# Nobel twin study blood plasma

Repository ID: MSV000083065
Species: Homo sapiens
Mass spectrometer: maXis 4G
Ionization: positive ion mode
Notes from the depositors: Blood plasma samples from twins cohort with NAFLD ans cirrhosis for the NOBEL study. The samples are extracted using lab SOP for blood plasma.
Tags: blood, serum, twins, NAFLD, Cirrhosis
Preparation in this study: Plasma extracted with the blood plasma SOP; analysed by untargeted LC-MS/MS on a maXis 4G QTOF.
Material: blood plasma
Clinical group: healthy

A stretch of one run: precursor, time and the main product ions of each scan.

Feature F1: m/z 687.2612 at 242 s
104.1051 19
120.0819 17
167.0749 19
190.8937 16
191.1452 24
232.0777 17
237.0724 16
253.0457 16
277.0611 18
294.8181 17
323.0909 33
341.0396 17
348.2151 16
355.1296 100
358.0591 16
373.1721 18
396.8006 16
398.9370 22
405.0238 16
423.9806 20
431.1352 16
463.1321 16
568.9393 17
607.0672 23
627.2749 16
655.5643 20
679.3680 22
684.2264 18

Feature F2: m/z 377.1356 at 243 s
101.0253 71
125.0247 35
145.1037 38
147.0547 42
147.1154 35
155.0734 38
156.0766 39
158.0872 35
163.0515 33
172.0691 34
177.1026 36
187.1093 43
188.0885 40
194.0749 43
201.0996 37
205.0928 34
205.1180 33
206.1136 43
223.1495 48
227.1362 44
228.1243 44
239.0661 39
275.0991 36
299.1056 83
341.1104 100
359.1264 88
370.1556 35
375.1331 40

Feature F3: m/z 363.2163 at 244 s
85.0681 6
86.0952 9
99.0807 8
124.9906 7
129.0697 6
148.0856 9
157.1121 7
161.0961 8
163.1133 16
164.1187 6
184.0761 7
202.0770 6
203.1487 7
205.1023 7
223.1433 7
230.9425 6
231.1338 7
239.1790 6
254.9975 6
259.1693 8
285.1908 7
290.0978 6
333.1063 11
342.1609 6
343.1277 7
345.1985 10
361.0975 12
363.2148 100

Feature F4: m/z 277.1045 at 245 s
86.0585 1
105.0330 1
120.0826 2
121.0292 1
121.0636 1
123.1123 2
127.0015 1
144.0811 2
149.0215 1
174.9691 2
191.0297 1
192.0092 2
193.1210 1
195.0563 1
195.1157 2
199.1360 1
205.0470 2
214.1554 1
215.1429 1
221.1154 1
225.0925 2
229.0466 1
232.1695 12
232.2330 1
233.1764 3
255.0006 1
275.1501 1
277.1038 100

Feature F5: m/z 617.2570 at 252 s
125.9905 73
154.0720 34
182.9673 27
184.0756 40
239.1156 39
241.0967 42
247.9399 34
255.1162 87
267.9418 41
268.9282 36
269.1857 31
271.1524 34
287.9442 47
290.9312 39
299.1390 100
301.1228 38
306.9318 27
345.1274 31
351.9651 30
353.1803 30
372.3491 28
395.9628 29
411.9761 38
413.9769 38
471.6682 32
477.9848 41
540.0020 79
601.2575 39

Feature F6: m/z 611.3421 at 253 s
104.1058 29
124.9974 36
166.0625 14
184.0735 100
185.0718 15
194.0825 17
225.1382 13
255.1111 21
269.1342 16
285.1556 22
299.1354 15
301.1521 26
303.0461 14
343.1606 35
344.1754 54
345.1829 23
418.9841 14
468.2449 42
468.2750 35
469.2485 39
554.2969 37
555.2960 16
570.3126 12
573.2831 15
591.3047 17
593.3289 38
594.3284 16
611.3436 64

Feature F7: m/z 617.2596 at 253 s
124.0826 22
164.0939 20
184.0749 46
227.1159 35
227.9588 34
228.0880 22
239.1167 41
255.1133 77
276.1256 20
284.0162 20
289.9396 20
299.1371 100
301.1169 62
310.9456 25
324.9669 20
327.1288 26
341.1163 21
366.1420 26
401.2185 23
406.2638 22
450.0403 20
465.1629 21
477.9857 25
540.0067 23
570.8559 21
599.9990 25
608.4832 25
617.2561 72

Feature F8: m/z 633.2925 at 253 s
98.9864 7
115.0357 9
153.0560 7
168.9777 7
184.0684 22
215.1673 9
244.1405 8
283.1324 9
287.1317 7
287.1551 7
312.1378 8
318.1007 7
344.0801 7
359.1316 7
368.0721 10
418.1683 16
424.1690 7
427.1438 8
460.1769 8
478.0965 7
478.1968 100
479.2048 30
480.2108 20
575.2484 8
601.2618 13
602.2822 9
630.1993 12
631.2360 8

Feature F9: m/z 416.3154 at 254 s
133.0872 4
183.0928 4
224.0837 6
225.1016 8
226.1125 4
271.0890 5
271.1424 9
286.1291 4
299.1407 86
300.1406 12
331.1112 7
341.1934 4
365.2477 4
374.1533 9
401.1154 5
416.3177 100

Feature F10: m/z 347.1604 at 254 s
108.0428 5
125.0927 7
129.0645 6
159.0698 8
166.9506 4
183.1047 6
189.0213 4
195.0928 6
197.1131 5
204.1489 7
206.1254 7
215.1176 100
216.1196 15
240.0931 6
241.0938 4
241.1358 5
251.1169 5
255.1127 15
262.0637 5
263.1118 5
269.1282 7
270.0875 4
297.1217 9
299.9118 4
305.0299 5
315.1385 12
329.1449 5
347.1625 65

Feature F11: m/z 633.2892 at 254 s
104.1069 27
184.0730 76
197.1024 15
225.0550 17
227.1797 15
237.1090 18
255.2172 19
297.1222 30
302.1476 15
331.0320 20
362.1694 15
374.1758 19
388.9987 14
424.1954 14
427.7263 17
434.1702 18
452.2090 16
460.2015 24
466.9245 17
478.1952 100
480.1932 15
481.1898 14
552.6620 19
601.2717 30
614.3093 31
630.2710 15
631.0521 16
631.2858 24

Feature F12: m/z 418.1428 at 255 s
109.0849 10
116.0684 11
184.9417 10
186.9712 15
207.9739 12
213.1032 11
214.1078 11
216.0356 14
221.0381 11
226.9869 9
227.1137 10
229.1300 12
237.1030 9
243.0895 12
256.0646 11
270.1345 11
271.1663 15
280.1436 11
295.1154 9
323.1030 11
335.1212 10
340.1640 10
352.9837 10
356.0846 13
398.2014 10
401.1167 11
416.3165 100
418.1473 67

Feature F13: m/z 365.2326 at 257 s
113.0618 13
119.0850 12
139.1123 18
149.0125 16
160.0746 13
170.8637 13
176.9257 16
195.1209 14
196.1275 22
202.9582 14
207.1102 17
219.0186 13
229.1255 13
259.1717 13
265.1943 16
267.0029 15
279.1063 12
299.1192 22
305.2490 21
310.1247 15
311.1956 18
329.2072 55
331.8070 13
347.2202 100
348.2298 29
349.2427 21
357.2321 12
363.1611 14

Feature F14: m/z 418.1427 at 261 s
171.0656 7
212.1044 8
212.1319 16
227.1193 10
237.0995 8
238.1001 9
251.1186 12
252.1290 8
265.1397 11
271.0918 23
271.1441 12
281.0825 8
283.1655 13
287.1264 11
299.1409 82
300.0768 9
300.1436 14
322.1614 11
331.1111 33
331.6516 9
340.1721 14
341.1801 14
368.0652 8
368.8175 8
374.1566 14
401.1178 8
416.3609 27
418.1443 100

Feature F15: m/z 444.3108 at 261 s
147.0755 2
239.1262 1
255.1122 1
259.0898 1
271.1430 1
299.1381 21
300.1444 5
371.2791 1
385.1798 1
444.3106 100

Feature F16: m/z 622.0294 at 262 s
125.0015 4
184.0697 5
210.9202 3
212.9156 6
227.9233 3
245.9386 7
246.9182 3
248.9170 3
249.9311 4
267.9374 5
268.9785 4
287.9478 3
289.0013 3
327.9525 3
333.8853 3
349.9583 4
358.8494 3
365.1894 3
393.9634 4
415.9694 4
455.9783 3
475.9558 4
477.9861 3
519.2380 3
530.1577 4
540.0120 16
615.0199 3
622.0303 100

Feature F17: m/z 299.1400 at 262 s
97.0995 11
104.1084 12
147.0262 18
163.1088 14
168.0876 11
170.1041 12
179.0952 15
182.0809 14
194.0958 13
198.1177 14
211.0838 19
211.1201 12
212.1266 19
215.0764 11
219.0970 14
220.1081 16
225.1077 14
226.1084 16
227.1270 11
233.0600 11
236.7806 13
238.9657 12
239.1382 12
240.1264 28
241.1347 15
258.1055 12
271.0898 11
299.1367 100

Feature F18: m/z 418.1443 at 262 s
105.0722 13
110.0718 15
173.8003 14
180.0872 13
180.1136 13
189.0416 12
209.1898 13
227.1042 15
251.0705 16
253.0682 17
255.1434 16
287.1440 16
297.1216 24
298.9155 15
299.1378 25
300.1406 22
305.1397 13
315.0829 12
331.1170 24
333.1155 13
350.1197 13
357.1236 18
361.0316 12
367.1711 18
383.1104 15
401.1158 29
416.3151 27
418.1403 100

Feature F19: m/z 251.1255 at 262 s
85.0296 11
135.1249 8
149.0595 12
151.0414 7
163.0320 11
163.0735 17
166.9892 7
176.0744 13
184.9921 9
186.0243 8
187.0002 9
194.0928 10
213.0997 12
240.0867 9
251.1283 100

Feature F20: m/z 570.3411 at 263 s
104.1078 32
166.0620 5
184.0488 5
184.0728 100
185.0805 4
229.1473 4
412.2152 7
452.2426 7
534.3137 9
552.3346 12
553.3278 6
570.3442 62

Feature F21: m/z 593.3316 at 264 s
85.0267 7
104.1069 11
164.0676 13
166.0859 18
180.1045 15
184.0739 35
211.1221 9
212.1311 7
255.1065 11
270.1337 14
285.1599 23
288.2234 7
310.2017 7
343.1306 11
343.1645 100
344.1716 100
345.1771 41
349.0732 10
363.2125 10
467.2502 7
468.2502 39
469.2447 9
471.0958 9
471.2660 9
576.3224 13
590.3159 8
591.3166 33
593.3339 80

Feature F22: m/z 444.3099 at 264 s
80.9474 10
125.0932 10
136.9169 10
151.1118 7
156.0620 8
157.1044 9
161.0974 13
170.0837 11
175.0223 9
181.0752 8
184.9522 7
191.1209 9
219.1367 7
225.1039 9
228.1925 7
238.9649 8
239.0731 8
256.1162 8
256.9381 7
275.1210 8
294.0213 11
299.1338 9
321.0803 8
367.0276 7
367.1090 9
416.6834 9
442.3758 9
444.3098 100

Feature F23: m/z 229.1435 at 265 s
85.0284 100
86.0308 13
86.0954 11
93.0736 12
95.0544 5
109.0689 10
112.9954 11
115.0745 13
123.9471 7
135.9460 10
145.9276 8
153.0904 7
154.0659 10
154.1165 6
170.9901 8
178.0467 17
181.9451 10
184.1185 8
186.1490 10
187.0036 11
189.1614 13
194.9933 9
195.1340 8
219.0819 15

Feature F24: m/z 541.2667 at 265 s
107.0481 15
131.0835 15
141.0167 14
175.9874 19
192.1108 15
203.0713 16
223.1519 21
251.1861 15
263.0570 15
282.8431 16
317.2182 22
318.2134 28
329.2102 76
337.1953 15
347.2262 100
348.2255 20
355.0561 14
361.9549 22
365.2326 93
366.2237 15
379.1458 15
392.2173 14
433.1617 16
464.5312 14
483.1233 14
498.5013 30
507.4955 83
526.2621 18

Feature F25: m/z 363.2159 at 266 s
97.0631 6
105.0704 10
109.0621 10
120.0870 9
121.0635 13
135.0779 6
147.0787 8
149.0636 6
163.1120 7
165.0704 7
173.1323 4
175.0336 5
175.1095 5
191.0569 9
200.1522 6
203.1407 7
222.1447 5
228.1532 5
263.0576 8
269.1902 7
283.1663 11
316.1327 5
325.1711 5
327.7115 4
343.1900 4
361.1462 8
361.2043 100
363.2193 74

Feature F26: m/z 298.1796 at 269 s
83.0883 45
96.9953 38
106.0770 52
109.0995 52
123.0767 42
135.0828 37
136.0732 41
155.9694 44
165.0611 64
167.0845 62
177.0235 41
184.0784 100
190.1243 38
207.0922 55
210.0778 42
215.0421 42
217.1030 63
223.0596 49
224.0966 49
224.9484 44
238.1320 47
239.1226 87
240.1208 63
255.1182 70
257.1329 57
269.1101 53
283.1040 73
298.1828 50

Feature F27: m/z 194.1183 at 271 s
97.0205 10
97.9919 11
110.9751 14
113.9396 11
116.0124 10
132.9679 17
135.0423 14
137.0562 14
138.0627 15
139.0718 12
140.9123 9
148.1220 16
150.9963 10
152.9713 12
171.0175 12
171.9549 16
175.0624 8
178.1176 12
178.9652 9
194.1191 100

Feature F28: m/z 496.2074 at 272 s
147.0719 7
166.0858 12
199.0872 5
201.0020 5
212.1022 7
213.1637 7
225.0812 7
228.0886 9
243.1127 14
244.1161 6
245.1243 6
255.1102 30
256.1171 5
285.1267 19
289.0377 5
301.1161 24
302.1161 8
303.1363 100
304.1365 18
305.1495 9
351.1819 5
354.2762 13
452.2593 8
456.0076 5
478.2049 9
493.2398 5
494.2170 18
496.2050 16

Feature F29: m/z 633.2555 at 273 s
147.1210 13
184.0728 19
185.0767 10
192.8782 12
206.1085 12
214.0474 10
216.8504 10
255.1122 13
269.2047 13
285.1281 12
287.1442 11
292.2227 11
299.1318 36
311.9591 10
333.1487 12
464.5492 10
483.7045 10
496.1965 12
511.1793 12
523.8002 10
561.0933 16
585.2499 10
594.3322 11
600.2557 11
615.2376 14
616.2452 16
631.2573 10
633.2570 100

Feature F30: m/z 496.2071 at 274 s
89.0586 6
136.0133 6
174.0927 8
206.1362 7
211.0587 6
223.0601 6
226.0921 9
243.1104 9
301.1163 9
301.9700 8
302.1237 12
303.1331 17
354.1823 6
354.2772 10
355.0992 7
368.3347 8
371.0065 6
372.2803 7
396.3239 49
397.3321 31
414.3393 100
415.3399 30
435.3240 7
452.2133 11
452.2470 10
493.2346 6
494.2364 11
494.2912 68

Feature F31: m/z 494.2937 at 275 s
301.0960 5
396.3284 28
397.3243 14
414.3384 100
415.3365 34
416.3476 4
494.2910 44

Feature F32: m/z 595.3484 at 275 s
84.0439 12
104.1032 18
114.0903 7
121.0684 8
124.9961 10
166.0645 8
178.0887 9
180.0992 8
184.0744 100
227.1147 15
234.1603 7
241.1333 7
258.1100 8
286.1702 10
333.0948 8
335.1963 7
345.1795 27
455.1536 7
470.2719 41
471.2701 20
492.8514 7
505.1361 9
509.5779 10
510.1683 8
576.3232 21
592.3329 16
593.3264 12
595.3452 32

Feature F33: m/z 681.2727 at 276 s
147.0738 7
148.0739 8
188.0703 12
190.0848 17
205.0944 10
207.1078 12
231.1064 10
239.0791 8
243.1142 6
247.1081 7
255.1138 19
289.1132 9
299.1005 9
301.1174 11
309.1154 9
345.1397 8
391.1243 8
427.1513 18
437.1484 7
443.1457 7
514.1855 12
529.1479 7
530.2100 7
531.2260 10
613.2242 7
649.2516 100
650.2635 44
651.2617 9

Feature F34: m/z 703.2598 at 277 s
80.9480 17
141.0193 18
164.0600 15
183.1447 24
184.0740 38
189.1072 21
225.1102 15
267.1793 15
281.0757 16
285.1274 17
295.1412 21
323.8607 24
336.7746 20
350.7796 19
353.1202 15
358.1396 16
463.4794 16
499.6024 16
549.2621 21
567.0354 19
600.7940 17
644.0142 15
656.8442 22
671.1881 26
671.2434 54
672.2435 52
684.8402 17
703.2622 100

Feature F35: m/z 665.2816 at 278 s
136.0743 17
156.0759 41
162.0887 15
188.0720 27
204.0921 15
205.1632 15
240.0934 14
241.0983 18
243.1142 16
255.1145 43
275.0983 21
283.1082 22
285.1139 15
287.9792 18
299.1475 17
301.1219 90
303.1330 33
311.1466 14
315.1289 26
333.1443 100
334.1380 18
334.1614 20
345.1398 21
425.0995 17
463.1582 21
515.5297 15
586.1970 15
633.2760 19

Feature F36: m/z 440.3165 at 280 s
116.9962 4
137.0970 4
145.0589 4
173.0953 7
183.0672 4
192.9842 4
203.1203 4
211.0999 4
214.1046 6
234.0855 4
234.9841 5
255.2006 4
264.1098 4
264.9881 4
274.0645 4
316.7560 5
337.0016 4
343.1578 4
370.1759 4
385.8116 5
397.2030 4
399.6542 5
402.8358 4
408.3083 4
417.0336 4
425.1373 6
425.2984 20
440.3144 100

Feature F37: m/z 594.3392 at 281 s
104.1077 75
152.0825 19
158.9872 15
175.0382 17
184.0715 91
185.0770 22
220.0988 19
251.0212 15
253.9632 17
270.8941 17
307.1476 16
344.1738 22
345.1870 24
389.1069 16
417.8961 19
443.1345 18
455.4604 16
471.1706 55
489.1800 44
490.1925 19
525.2142 20
530.2323 19
551.2305 22
574.3036 22
576.3414 44
591.3250 24
592.3190 42
594.3447 100

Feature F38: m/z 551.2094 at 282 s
96.0380 11
105.0697 12
115.9593 12
118.0441 15
165.0552 14
184.0730 42
217.0804 12
235.1339 15
243.1091 12
255.1150 11
255.2068 12
345.0757 14
352.9545 13
360.1674 15
375.1788 100
376.1845 58
407.2062 12
429.1877 15
453.1554 17
454.3020 13
471.1678 13
472.1815 15
490.1502 17
507.4987 15
514.3734 14
527.0183 12
534.3234 14
551.2137 54

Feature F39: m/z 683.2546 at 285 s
147.1141 17
188.0682 22
190.0907 26
200.9826 21
213.0251 18
256.1138 24
257.0969 26
276.1159 17
291.1460 16
307.1041 17
315.0895 25
333.1363 34
338.9622 16
359.1410 17
365.2164 18
367.3391 17
393.9742 19
410.2773 17
436.6517 17
461.1575 31
489.1884 17
529.2559 17
530.5157 19
536.5130 19
647.2479 19
665.2458 32
681.2861 33
683.2527 100

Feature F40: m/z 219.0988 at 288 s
86.9714 6
95.0866 6
119.0514 5
120.9950 8
121.0683 7
130.9559 5
131.0877 6
134.9851 5
136.0737 4
146.9958 6
148.9979 5
154.9345 6
156.9321 6
175.0283 5
175.0832 6
175.9718 5
177.0882 8
187.1069 9
195.0817 9
195.1070 7
197.0720 6
199.0210 9
200.0850 6
200.1108 5
201.0544 7
203.0769 6
208.9629 6
219.1006 100

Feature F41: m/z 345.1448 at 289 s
85.0297 27
97.0635 14
104.1016 21
111.0464 19
121.0876 14
145.0843 14
146.0571 13
161.9400 17
174.0913 26
177.9108 16
186.0948 14
203.1176 24
209.1216 14
213.1019 25
216.0995 31
225.1092 18
231.1122 26
241.1298 22
257.1401 15
269.1501 31
271.1097 18
282.1099 23
285.1198 19
286.1229 21
301.1498 59
302.1582 16
305.1501 18
345.1469 100

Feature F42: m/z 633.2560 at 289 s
101.0231 19
134.0985 26
174.0908 33
175.0960 19
189.0715 23
189.1031 47
215.1161 28
255.1206 29
268.9901 32
269.1306 31
299.1372 90
301.1178 63
306.0746 18
310.1359 21
313.1087 23
315.1323 41
326.0683 20
330.1590 21
333.1501 30
373.1685 20
394.1819 19
413.1537 18
459.1877 20
461.3188 33
497.2197 19
555.6249 22
600.2571 64
633.2609 100

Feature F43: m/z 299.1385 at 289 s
85.0284 11
139.0768 9
143.0096 8
149.1371 14
153.1275 10
155.1003 8
163.0075 9
183.0898 14
184.0701 17
184.1129 8
195.0675 8
195.1026 11
197.1062 18
198.0434 13
198.9710 8
200.1274 8
211.0890 9
211.1271 19
223.1248 9
225.1006 14
226.1009 8
240.1271 15
240.1630 9
242.9250 9
245.1518 9
254.1835 9
284.1185 8
299.1382 100

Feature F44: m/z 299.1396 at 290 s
80.9478 9
81.0358 8
85.0297 15
97.1035 9
109.0974 8
121.1011 8
124.0392 9
128.0750 15
164.1064 8
182.1146 8
184.0957 12
197.1178 8
206.0980 10
222.0966 8
223.0899 9
225.1022 11
226.1080 7
239.1144 11
240.1208 11
243.1648 7
255.0457 9
256.1111 7
257.1284 10
257.2491 16
271.1434 20
275.1303 13
297.1462 10
299.1410 100

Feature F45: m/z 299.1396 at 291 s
85.0276 7
123.1164 6
125.0599 4
125.1339 4
135.1196 4
145.0982 4
151.0472 6
174.0516 5
179.0716 7
182.0785 4
184.0745 7
186.0493 4
188.1006 5
193.1088 4
196.1006 8
212.1306 6
221.1273 4
222.1152 8
225.0978 10
227.1470 6
239.1166 8
241.1297 4
257.1308 6
263.1244 4
267.1649 5
271.8869 4
274.9843 4
299.1381 100

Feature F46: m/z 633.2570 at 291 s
145.0874 57
159.1176 32
169.1046 21
187.1484 23
195.1155 23
213.1627 32
215.1773 21
227.1796 41
229.1964 23
281.2237 23
283.1144 27
289.1183 30
299.1364 42
321.1252 25
345.1397 52
348.2776 22
383.2945 49
401.3151 69
402.3035 26
419.3178 100
420.3287 28
437.3241 26
557.6080 26
571.2379 21
577.3339 29
597.2220 23
616.2208 40
633.2537 21

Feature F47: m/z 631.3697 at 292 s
114.9243 25
129.1259 22
145.0846 36
168.0925 24
184.0721 32
196.0972 32
214.0953 23
243.1727 24
251.1739 52
251.9449 26
253.1290 24
271.1483 27
277.1525 24
297.1222 22
299.1407 56
383.3034 24
399.3509 24
401.3029 100
408.1433 23
419.3174 96
425.2066 24
437.3283 26
440.1828 24
456.3461 25
508.1845 29
511.1946 24
593.3715 27
600.2455 31

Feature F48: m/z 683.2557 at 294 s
187.0903 32
189.1003 37
211.1201 25
212.0909 35
212.1329 35
224.1115 25
227.1190 39
229.0127 25
229.1023 30
231.0735 31
241.0875 36
255.1165 52
274.0970 26
299.1002 30
299.1405 100
313.1241 38
405.1405 25
409.1444 30
429.1621 81
430.1901 26
461.1588 39
479.1614 32
529.2122 50
592.5584 32
614.2406 26
648.2317 29
649.2491 50
683.2535 59

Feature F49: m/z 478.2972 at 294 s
79.0536 9
133.0625 11
135.0047 8
136.0441 9
142.9334 9
149.0802 9
158.0246 12
194.9932 9
202.9989 10
205.0832 8
213.0765 9
231.0683 10
250.0214 12
251.0800 9
261.0629 12
271.1560 9
277.0586 8
302.1701 9
314.2110 10
331.2196 9
380.3308 100
381.2478 9
382.3372 10
392.2770 11
398.3427 35
417.0009 10
465.1659 14
478.3031 88

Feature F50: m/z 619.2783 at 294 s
184.0728 100
206.9741 20
210.9179 19
225.1052 25
241.1295 19
246.9211 21
255.1115 28
267.9416 24
269.9329 23
287.1385 21
297.1190 55
299.1434 38
301.1266 31
333.9569 25
351.9666 20
415.9708 32
449.1324 20
464.2180 24
475.9882 37
480.2125 19
492.2101 24
493.2321 26
540.0051 92
573.2759 29
616.2519 21
616.3315 20
617.2819 22
619.2787 86

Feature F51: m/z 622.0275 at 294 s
150.8734 3
170.9672 3
184.0737 4
198.1156 5
226.9194 5
228.9091 4
229.9208 3
243.9428 6
247.9313 9
254.9288 5
285.1176 5
297.1206 11
299.1406 10
345.1761 3
393.9708 7
415.1416 4
415.9789 5
439.2132 5
475.9995 4
477.9673 4
481.5359 3
540.0079 10
558.0305 4
566.2197 4
619.2710 17
620.2719 5
620.3129 7
622.0287 100
